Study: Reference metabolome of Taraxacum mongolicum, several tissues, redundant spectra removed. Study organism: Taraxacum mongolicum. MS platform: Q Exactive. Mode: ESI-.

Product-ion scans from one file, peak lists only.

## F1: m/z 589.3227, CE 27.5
59.0125 = 355
64.9512 = 53
71.0124 = 56
71.0488 = 23
89.0235 = 49
101.0230 = 58
113.0230 = 34
161.0443 = 20
205.1045 = 25
217.1226 = 30
223.1695 = 20
235.1699 = 226
253.0928 = 275
261.1128 = 42
275.2016 = 257
276.2050 = 20
293.2122 = 999
294.2159 = 101

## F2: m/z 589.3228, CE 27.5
59.0125 = 999
71.0125 = 243
72.9917 = 24
73.0282 = 117
83.0125 = 55
85.0282 = 64
87.0074 = 29
89.0231 = 100
96.9589 = 91
101.0232 = 189
113.0233 = 172
119.0338 = 36
134.0363 = 20
135.0438 = 24
143.0343 = 26
148.9094 = 20
149.0081 = 25
149.0448 = 22
161.0440 = 84
485.3100 = 63
503.3242 = 32
589.3314 = 20

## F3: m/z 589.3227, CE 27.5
59.0126 = 201
61.9869 = 28
71.0125 = 89
76.0748 = 34
85.0284 = 34
89.0230 = 55
96.9586 = 27
101.0232 = 62
113.0231 = 45
123.0918 = 26
153.0549 = 64
161.0445 = 31
171.1017 = 28
174.1187 = 25
178.8502 = 26
190.8437 = 27
195.1377 = 80
223.1332 = 76
225.2445 = 32
231.1595 = 80
233.1101 = 28
235.1705 = 39
253.0921 = 313
254.0965 = 33
275.2010 = 95
293.2121 = 999
294.2148 = 107
365.9971 = 29

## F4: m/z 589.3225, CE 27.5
59.0125 = 345
71.0125 = 72
89.0232 = 67
101.0235 = 68
113.0230 = 32
119.0337 = 23
121.1013 = 63
161.0445 = 26
171.1018 = 174
183.1384 = 28
235.1694 = 26
253.0928 = 291
275.2015 = 266
276.2042 = 34
293.2122 = 999
294.2155 = 108

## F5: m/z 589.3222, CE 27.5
75.0075 = 999

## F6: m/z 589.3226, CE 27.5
72.9918 = 21
75.0075 = 999
78.9578 = 33

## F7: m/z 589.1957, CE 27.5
59.0125 = 160
71.0125 = 66
79.9561 = 29
85.0282 = 23
89.0231 = 47
95.9511 = 24
96.9588 = 999
101.0232 = 52
101.0596 = 369
113.0234 = 39
115.0753 = 124
325.0741 = 37
589.1967 = 857

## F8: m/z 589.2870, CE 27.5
55.0175 = 25
57.0331 = 25
59.0125 = 179
71.0126 = 329
73.0283 = 136
83.0124 = 49
85.0282 = 126
87.0075 = 31
89.0232 = 67
96.9589 = 130
97.0281 = 25
99.0077 = 67
101.0233 = 257
113.0232 = 130
125.0234 = 37
143.0338 = 22
161.0446 = 108
397.2230 = 83
529.2656 = 999
530.2697 = 152

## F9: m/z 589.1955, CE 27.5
59.0125 = 221
71.0125 = 84
79.9560 = 47
85.0282 = 29
89.0232 = 50
95.9508 = 24
96.9588 = 999
101.0230 = 55
101.0596 = 394
113.0231 = 39
115.0751 = 96
325.0736 = 42
589.1953 = 810

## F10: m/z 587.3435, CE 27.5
59.0125 = 107
71.0124 = 42
89.0230 = 20
96.9588 = 222
99.0439 = 48
101.0231 = 28
113.0232 = 34
183.1383 = 71
195.1383 = 227
211.1332 = 342
213.1490 = 102
229.1437 = 62
359.2596 = 23
377.2698 = 41
407.2808 = 33
425.2906 = 999
426.2938 = 124
467.3017 = 42
587.3370 = 42

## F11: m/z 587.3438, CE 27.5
58.0046 = 22
59.0125 = 460
71.0125 = 217
72.9916 = 25
73.0280 = 23
80.9636 = 17
83.0126 = 17
85.0282 = 56
87.0076 = 26
89.0231 = 151
96.9588 = 322
99.0440 = 31
101.0232 = 123
112.9868 = 25
113.0235 = 84
116.9712 = 29
119.0338 = 37
183.1378 = 30
195.1384 = 77
195.1748 = 23
211.1332 = 85
339.2534 = 71
340.2573 = 16
377.2698 = 22
389.2696 = 18
407.2809 = 36
425.2884 = 46
587.3431 = 999

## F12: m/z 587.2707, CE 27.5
59.0125 = 863
61.9871 = 68
71.0125 = 633
73.0281 = 82
78.9578 = 66
83.0129 = 58
85.0282 = 116
87.0075 = 45
89.0232 = 999
96.9590 = 133
97.0281 = 76
99.0076 = 185
101.0234 = 385
113.0232 = 163
115.0390 = 47
125.0234 = 369
131.0339 = 148
149.0445 = 569
191.0551 = 147
233.0659 = 155
233.1539 = 398
275.0769 = 56
275.1653 = 87
291.1966 = 118
293.0880 = 591
305.1730 = 55
374.4266 = 46
545.2958 = 130

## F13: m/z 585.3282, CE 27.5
57.0331 = 30
59.0125 = 119
69.0333 = 25
71.0125 = 51
78.9579 = 22
97.0643 = 28
101.0231 = 26
111.0803 = 75
113.0233 = 87
165.1276 = 416
166.1306 = 27
183.1384 = 292
195.1383 = 123
213.1490 = 988
214.1521 = 63
227.1284 = 60
423.2748 = 999
424.2791 = 123

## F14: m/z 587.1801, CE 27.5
59.0125 = 174
71.0125 = 88
73.0281 = 21
79.0539 = 20
79.9560 = 46
85.0282 = 30
89.0230 = 52
95.9513 = 31
96.9588 = 999
97.0648 = 21
99.0439 = 92
101.0232 = 74
113.0235 = 50
113.0598 = 38
119.0338 = 21
123.0441 = 23
217.1231 = 27
261.1134 = 22
325.0739 = 34
425.2914 = 21
587.1800 = 852

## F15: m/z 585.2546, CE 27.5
59.0125 = 257
61.9871 = 27
71.0126 = 29
73.0282 = 41
83.0125 = 51
101.0229 = 27
121.0283 = 20
123.0440 = 834
124.0476 = 29
153.0547 = 999
154.0580 = 40
209.1176 = 21
225.1499 = 21
227.1282 = 105
269.1390 = 29
287.1499 = 51
297.0970 = 20
315.1090 = 38
357.1187 = 49
431.1909 = 29
567.2433 = 28
585.2549 = 420

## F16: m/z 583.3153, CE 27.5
71.0126 = 72
73.0281 = 14
78.9846 = 72
79.9560 = 102
80.9639 = 693
85.0282 = 30
94.9796 = 162
101.0232 = 29
106.9795 = 31
122.9745 = 22
125.0232 = 22
134.9747 = 38
136.9902 = 16
148.9908 = 55
152.9855 = 56
164.9854 = 118
206.9962 = 23
225.0069 = 167
283.2633 = 17
299.0446 = 31
583.3151 = 999

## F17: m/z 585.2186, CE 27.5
59.0125 = 86
71.0125 = 21
73.0282 = 30
83.0125 = 45
96.9589 = 43
101.0232 = 25
108.0206 = 26
109.0284 = 793
110.0318 = 27
153.0184 = 999
154.0217 = 39
227.1284 = 51
261.1135 = 22
269.1393 = 26
287.1501 = 74
431.1921 = 91
585.2191 = 114

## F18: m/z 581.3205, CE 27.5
59.0125 = 35
61.9870 = 999
279.2325 = 69
280.2361 = 125
281.2391 = 80
282.2419 = 38
506.3152 = 21
507.3176 = 51

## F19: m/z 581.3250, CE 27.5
59.0123 = 577
60.0825 = 204
61.9869 = 752
71.0123 = 199
73.9815 = 182
78.9576 = 483
80.9639 = 365
82.9596 = 999
87.0075 = 278
88.9869 = 250
96.9587 = 485
152.9949 = 245
351.0536 = 207
436.9365 = 206

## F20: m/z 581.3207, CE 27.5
59.0126 = 53
61.9870 = 999
78.9578 = 62
80.9640 = 26
82.9597 = 25
279.2330 = 72
280.2364 = 128
281.2395 = 74
282.2419 = 43
505.3137 = 21
506.3152 = 42
507.3183 = 118

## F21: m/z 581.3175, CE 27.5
59.0125 = 84
71.0125 = 87
72.9917 = 22
73.0282 = 32
83.0125 = 20
85.0282 = 37
89.0231 = 24
96.9589 = 58
99.0076 = 21
101.0232 = 41
117.0335 = 41
119.0491 = 999
145.0285 = 196
191.0553 = 28
287.2226 = 149
299.1405 = 25
316.1661 = 53
342.1454 = 143
419.0766 = 33
431.2650 = 32
436.2242 = 30
449.2755 = 174
462.2031 = 359
581.3173 = 689

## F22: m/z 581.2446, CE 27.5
59.0125 = 468
71.0125 = 52
73.0282 = 23
89.0231 = 60
101.0233 = 28
149.0235 = 33
149.0441 = 21
150.0313 = 62
165.0548 = 47
195.0653 = 21
207.1383 = 26
209.1176 = 48
225.1491 = 47
227.1282 = 259
269.1390 = 72
287.1498 = 999
288.1532 = 83
473.1816 = 70
491.1928 = 24
533.2020 = 23
581.2438 = 69

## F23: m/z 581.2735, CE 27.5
59.0125 = 474
61.9869 = 62
71.0126 = 56
75.0077 = 28
78.9576 = 50
79.9562 = 36
85.0281 = 38
87.0080 = 22
93.0336 = 22
96.9589 = 999
101.0230 = 47
119.0488 = 64
135.0439 = 26
161.0099 = 21
163.0390 = 42
253.0920 = 35
291.1957 = 22
309.2069 = 76
317.2120 = 280
318.2162 = 23
581.2767 = 41

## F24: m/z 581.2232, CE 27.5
59.0125 = 139
71.0125 = 61
73.0282 = 69
83.0125 = 20
87.0075 = 999
88.0111 = 20
96.9589 = 380
101.0232 = 71
101.0596 = 79
113.0231 = 21
161.0445 = 26
169.0651 = 53
193.0496 = 23
197.0969 = 23
213.0913 = 24
241.0867 = 33
339.0540 = 101

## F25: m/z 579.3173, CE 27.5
59.0125 = 999
78.9578 = 23

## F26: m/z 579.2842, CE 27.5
71.0125 = 75
73.0281 = 16
78.9576 = 18
78.9846 = 66
79.9560 = 100
80.9639 = 731
85.0285 = 28
87.0073 = 25
94.9796 = 166
96.9589 = 86
97.0284 = 17
101.0231 = 26
106.9794 = 28
122.9746 = 51
125.0233 = 34
134.9747 = 47
136.9905 = 20
148.9904 = 63
152.9852 = 69
164.9854 = 136
182.9964 = 17
206.9960 = 25
225.0069 = 193
279.2326 = 27
299.0441 = 29
579.2841 = 999

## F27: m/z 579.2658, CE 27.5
57.0331 = 21
58.0046 = 23
59.0125 = 679
71.0125 = 359
72.9918 = 31
73.0281 = 176
83.0127 = 69
85.0282 = 96
87.0075 = 44
89.0232 = 163
95.0127 = 27
96.9588 = 40
99.0074 = 23
101.0232 = 306
113.0233 = 172
119.0339 = 60
125.0233 = 22
161.0444 = 21
195.1383 = 146
213.1496 = 64
357.1919 = 94
375.2021 = 475
376.2047 = 49
399.2025 = 35
417.2127 = 999
418.2161 = 107
431.2640 = 22

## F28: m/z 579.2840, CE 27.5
63.9610 = 17
71.0125 = 95
73.0281 = 19
78.9846 = 75
79.9560 = 128
80.9639 = 801
85.0282 = 33
87.0074 = 32
94.9796 = 176
96.9588 = 122
101.0230 = 25
106.9797 = 36
122.9747 = 37
125.0235 = 33
134.9747 = 41
136.9899 = 19
148.9904 = 64
152.9852 = 61
164.9853 = 123
206.9962 = 22
225.0068 = 148
279.2332 = 21
299.0432 = 34
579.2839 = 999

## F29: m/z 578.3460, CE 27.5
59.0125 = 226
78.9577 = 229
79.9560 = 24
80.9639 = 149
94.9796 = 31
152.9949 = 32
164.9855 = 28
168.0424 = 33
224.0688 = 85
225.0069 = 34
242.0793 = 23
279.2327 = 999
280.2363 = 92
504.3095 = 599
505.3131 = 83

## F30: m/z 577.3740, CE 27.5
60.8974 = 207
81.9512 = 223
123.0443 = 216
179.1073 = 527
197.1174 = 974
279.2321 = 559
315.1451 = 536
341.9274 = 232
364.3618 = 203
577.3715 = 999

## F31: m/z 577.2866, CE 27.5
59.0125 = 133
71.0126 = 54
73.0280 = 29
85.0281 = 34
89.0230 = 30
93.0332 = 24
96.9588 = 208
99.0801 = 32
101.0232 = 32
171.1012 = 22
183.1380 = 44
191.0555 = 60
193.1214 = 32
211.1332 = 253
229.1440 = 167
311.2209 = 29
329.2331 = 999
330.2371 = 91
341.2320 = 55
353.2320 = 34

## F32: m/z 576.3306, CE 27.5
59.0125 = 282
78.9578 = 263
79.9559 = 21
80.9639 = 120
94.9797 = 27
152.9948 = 35
164.9853 = 22
168.0420 = 41
224.0689 = 124
225.0064 = 31
242.0797 = 27
277.2172 = 999
278.2205 = 90
502.2942 = 719
503.2975 = 97

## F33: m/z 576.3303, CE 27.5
59.0125 = 204
78.9578 = 74
80.9639 = 102
94.9796 = 23
242.0796 = 32
277.2170 = 999
278.2205 = 87
502.2938 = 303
503.2969 = 43

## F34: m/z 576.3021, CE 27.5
61.9870 = 999
277.2169 = 29
278.2204 = 54
279.2227 = 29

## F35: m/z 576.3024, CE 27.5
59.0125 = 31
61.9870 = 999
277.2173 = 50
278.2206 = 90
279.2239 = 55
280.2260 = 32

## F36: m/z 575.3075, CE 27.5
55.0176 = 25
57.0335 = 23
59.0125 = 215
61.9870 = 31
71.0126 = 370
73.0282 = 145
78.9578 = 70
83.0126 = 39
85.0282 = 176
87.0079 = 41
89.0232 = 135
93.0333 = 67
95.0122 = 23
96.9589 = 131
99.0076 = 88
101.0232 = 213
113.0231 = 142
149.0442 = 29
152.9949 = 29
161.0447 = 74
162.0498 = 25
173.0448 = 50
191.0558 = 55
285.0416 = 32
383.2448 = 63
482.8345 = 31
515.2865 = 999
516.2886 = 141

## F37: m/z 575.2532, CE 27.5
59.0125 = 18
63.9611 = 19
71.0125 = 84
78.9846 = 77
79.9560 = 133
80.9639 = 887
85.0282 = 30
87.0075 = 36
94.9796 = 214
101.0232 = 37
106.9796 = 33
122.9745 = 67
125.0232 = 36
134.9747 = 63
148.9906 = 66
152.9854 = 79
164.9854 = 132
182.9964 = 23
206.9962 = 33
225.0069 = 171
299.0422 = 36
575.2527 = 999

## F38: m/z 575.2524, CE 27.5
59.0124 = 73
61.9867 = 25
71.0124 = 88
73.0282 = 29
78.9577 = 97
78.9845 = 48
79.9560 = 124
80.9638 = 831
85.0280 = 46
87.0076 = 46
94.9794 = 137
96.9587 = 41
98.9549 = 27
99.9243 = 21
101.0233 = 29
106.9792 = 52
122.9744 = 26
125.0232 = 51
134.9745 = 71
148.9900 = 58
152.9849 = 45
152.9955 = 37
164.9854 = 138
206.9975 = 27
225.0067 = 143
277.2164 = 106
367.9146 = 22
575.2532 = 999

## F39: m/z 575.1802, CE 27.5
59.0125 = 179
71.0125 = 79
78.9576 = 21
79.9561 = 33
85.0282 = 32
87.0439 = 364
89.0232 = 45
95.9510 = 22
96.9589 = 999
101.0232 = 62
101.0596 = 101
113.0233 = 39
152.9949 = 31
325.0756 = 36
575.1802 = 888

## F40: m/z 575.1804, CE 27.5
59.0125 = 175
71.0125 = 82
78.9577 = 21
79.9560 = 42
85.0282 = 26
87.0439 = 365
89.0232 = 42
95.9510 = 25
96.9588 = 999
101.0231 = 56
101.0596 = 102
113.0230 = 34
325.0742 = 39
575.1801 = 897

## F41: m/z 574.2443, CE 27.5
78.9577 = 228
79.9560 = 25
96.9588 = 999
152.9950 = 21
178.9419 = 34
196.0372 = 59
279.2326 = 164
280.2372 = 24
476.2776 = 61
514.2233 = 32
574.2497 = 57

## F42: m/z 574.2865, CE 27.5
59.0125 = 25
61.9870 = 999
275.2013 = 27
276.2047 = 50
277.2079 = 30

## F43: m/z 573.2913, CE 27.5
59.0125 = 999
71.0125 = 140
73.0281 = 86
83.0124 = 29
85.0282 = 40
87.0076 = 24
89.0230 = 77
96.9588 = 113
101.0231 = 113
112.9870 = 20
113.0233 = 94
119.0337 = 31
161.0445 = 43
179.0560 = 25
529.2670 = 22

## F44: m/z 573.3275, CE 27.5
59.0125 = 999
61.9870 = 77
69.9358 = 86
71.0125 = 128
72.9919 = 20
73.0281 = 76
78.9577 = 32
83.0124 = 32
85.0281 = 38
89.0231 = 113
96.9590 = 38
101.0230 = 83
113.0231 = 114
119.0338 = 42
152.9943 = 36
161.0444 = 51
217.0024 = 25
456.9066 = 20
469.3147 = 52
487.3301 = 44
513.2683 = 20

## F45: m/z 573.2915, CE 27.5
59.0126 = 371
59.9458 = 29
61.9869 = 69
71.0125 = 346
73.0282 = 136
78.9578 = 42
83.0127 = 38
85.0283 = 194
87.0077 = 43
89.0234 = 186
96.9589 = 69
99.0077 = 124
101.0231 = 286
113.0234 = 139
125.0230 = 32
131.0340 = 31
135.0445 = 28
149.0444 = 39
161.0450 = 69
191.0543 = 39
230.9588 = 27
233.0657 = 31
331.1790 = 32
352.3090 = 28
354.6616 = 31
381.2294 = 129
513.2700 = 999
514.2737 = 117

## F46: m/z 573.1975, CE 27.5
59.0125 = 115
71.0125 = 140
73.0281 = 55
85.0281 = 61
87.0075 = 67
96.9589 = 41
101.0232 = 103
106.0410 = 79
107.0491 = 100
113.0232 = 54
123.0441 = 319
131.0339 = 56
133.0284 = 591
147.0443 = 44
151.0391 = 236
161.0446 = 80
165.0548 = 203
173.0962 = 87
175.0392 = 415
193.0498 = 263
197.0965 = 611
215.1072 = 48
221.0658 = 105
223.0606 = 39
253.0703 = 52
399.0927 = 999
400.0964 = 93
573.1968 = 376

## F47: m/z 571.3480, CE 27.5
55.0175 = 9
57.0332 = 11
58.0047 = 25
59.0125 = 400
71.0125 = 286
72.9917 = 29
73.0282 = 16
78.9577 = 50
83.0125 = 21
85.0281 = 72
87.0076 = 9
89.0231 = 194
95.0125 = 23
96.9588 = 125
101.0231 = 159
113.0233 = 87
119.0338 = 52
183.1382 = 33
195.1381 = 168
196.0372 = 13
213.1490 = 199
214.1524 = 10
277.2166 = 32
375.2018 = 153
376.2057 = 13
474.2617 = 11
553.3365 = 10
571.3480 = 999

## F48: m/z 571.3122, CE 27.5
59.0125 = 999
71.0125 = 22
96.9588 = 25

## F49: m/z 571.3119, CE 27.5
59.0125 = 999
71.0126 = 20
87.0075 = 28
96.9586 = 29
112.9869 = 41
119.0492 = 52
149.0079 = 31
163.0392 = 45
203.0347 = 29
277.0354 = 25

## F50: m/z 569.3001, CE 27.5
71.0125 = 79
73.0281 = 16
78.9847 = 60
79.9561 = 96
80.9639 = 726
85.0281 = 36
87.0074 = 15
94.9796 = 168
97.0284 = 15
101.0231 = 25
106.9795 = 37
122.9745 = 29
125.0231 = 31
134.9748 = 52
136.9902 = 21
148.9904 = 57
152.9855 = 69
164.9854 = 142
206.9962 = 29
225.0071 = 161
225.2221 = 30
269.2486 = 28
271.2275 = 27
299.0445 = 37
569.2999 = 999

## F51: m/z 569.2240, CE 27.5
59.0125 = 83
87.0075 = 54
96.9589 = 24
112.9868 = 37
135.0442 = 37
137.0234 = 999
138.0267 = 32
179.0341 = 27
227.1286 = 21
287.1499 = 23
431.1922 = 25
569.2230 = 139
